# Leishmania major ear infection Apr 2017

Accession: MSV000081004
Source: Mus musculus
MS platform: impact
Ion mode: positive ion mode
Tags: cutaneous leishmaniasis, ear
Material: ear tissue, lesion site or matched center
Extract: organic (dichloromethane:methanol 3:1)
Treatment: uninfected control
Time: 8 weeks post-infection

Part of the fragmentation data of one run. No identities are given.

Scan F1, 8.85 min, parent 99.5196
1. 74.9466 <7>
2. 75.9363 <4>
3. 85.9559 <4>
4. 88.0125 <63>
5. 89.0090 <12>
6. 89.9993 <7>
7. 92.9565 <22>
8. 97.0168 <100>
9. 97.9916 <7>
10. 98.0106 <12>

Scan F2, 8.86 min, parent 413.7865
1. 86.1038 <90>
2. 98.9912 <24>
3. 104.1124 <15>
4. 125.0069 <24>
5. 136.9367 <25>
6. 154.9461 <34>
7. 163.0173 <19>
8. 172.9571 <44>
9. 184.0788 <27>
10. 190.9670 <42>
11. 194.9570 <16>
12. 216.9806 <21>
13. 331.2166 <16>
14. 337.2082 <50>
15. 339.2242 <100>
16. 340.2278 <18>
17. 357.2361 <17>
18. 359.2509 <27>

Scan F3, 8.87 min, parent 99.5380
1. 74.9436 <10>
2. 77.0192 <7>
3. 84.0048 <4>
4. 87.0117 <4>
5. 88.0111 <25>
6. 88.0298 <16>
7. 91.9651 <6>
8. 92.9563 <14>
9. 96.9915 <5>
10. 97.0164 <100>
11. 97.0346 <18>
12. 98.0151 <20>

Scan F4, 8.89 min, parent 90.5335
1. 74.9456 <37>
2. 78.0055 <20>
3. 79.0264 <23>
4. 86.0133 <13>
5. 86.1004 <11>
6. 87.0105 <28>
7. 88.0100 <20>
8. 88.0296 <100>

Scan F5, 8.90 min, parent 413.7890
1. 86.1034 <100>
2. 104.1144 <30>
3. 110.9802 <21>
4. 125.0041 <33>
5. 136.9365 <39>
6. 154.9458 <35>
7. 158.9299 <20>
8. 163.0203 <33>
9. 172.9561 <80>
10. 184.0745 <33>
11. 190.9632 <64>
12. 198.9706 <35>
13. 337.2070 <65>
14. 338.2110 <22>
15. 339.2201 <93>
16. 355.2166 <22>
17. 357.2278 <28>
18. 359.2454 <25>

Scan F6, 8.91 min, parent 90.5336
1. 74.9818 <11>
2. 77.0212 <17>
3. 79.0260 <97>
4. 87.0110 <60>
5. 88.0113 <42>
6. 88.0293 <100>

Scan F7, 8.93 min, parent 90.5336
1. 74.9846 <14>
2. 80.0444 <19>
3. 86.0259 <15>
4. 87.0108 <53>
5. 88.0310 <100>

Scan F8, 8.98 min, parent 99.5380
1. 76.9402 <5>
2. 78.0073 <13>
3. 85.0103 <6>
4. 86.0314 <11>
5. 86.9825 <5>
6. 87.0136 <62>
7. 87.9858 <4>
8. 88.0116 <42>
9. 88.0339 <11>
10. 88.0581 <3>
11. 89.0086 <11>
12. 89.9351 <4>
13. 90.9567 <11>
14. 92.9566 <7>
15. 94.0080 <5>
16. 96.0164 <34>
17. 97.0160 <100>
18. 98.0137 <14>

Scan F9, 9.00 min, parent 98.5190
1. 74.9430 <5>
2. 75.0066 <4>
3. 83.1100 <3>
4. 87.0116 <100>
5. 88.0262 <13>
6. 90.9541 <38>
7. 95.0211 <7>
8. 96.0163 <99>
9. 97.0177 <42>

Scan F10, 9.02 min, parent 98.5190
1. 74.9456 <6>
2. 77.9571 <4>
3. 78.0129 <10>
4. 86.9559 <3>
5. 87.0135 <54>
6. 87.0357 <5>
7. 87.1087 <6>
8. 88.0100 <17>
9. 90.9540 <25>
10. 93.0101 <6>
11. 95.0170 <4>
12. 95.9965 <7>
13. 96.0170 <100>
14. 97.0171 <32>

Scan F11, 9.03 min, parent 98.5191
1. 78.0072 <14>
2. 84.0145 <5>
3. 87.0112 <100>
4. 88.0087 <5>
5. 88.9597 <5>
6. 90.9561 <20>
7. 92.9536 <5>
8. 93.0071 <4>
9. 94.0160 <4>
10. 94.9483 <4>
11. 94.9943 <5>
12. 96.0166 <65>
13. 97.0164 <17>

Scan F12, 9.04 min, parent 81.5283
1. 76.5237 <100>
2. 77.0251 <9>
3. 77.5229 <5>
4. 79.0216 <10>
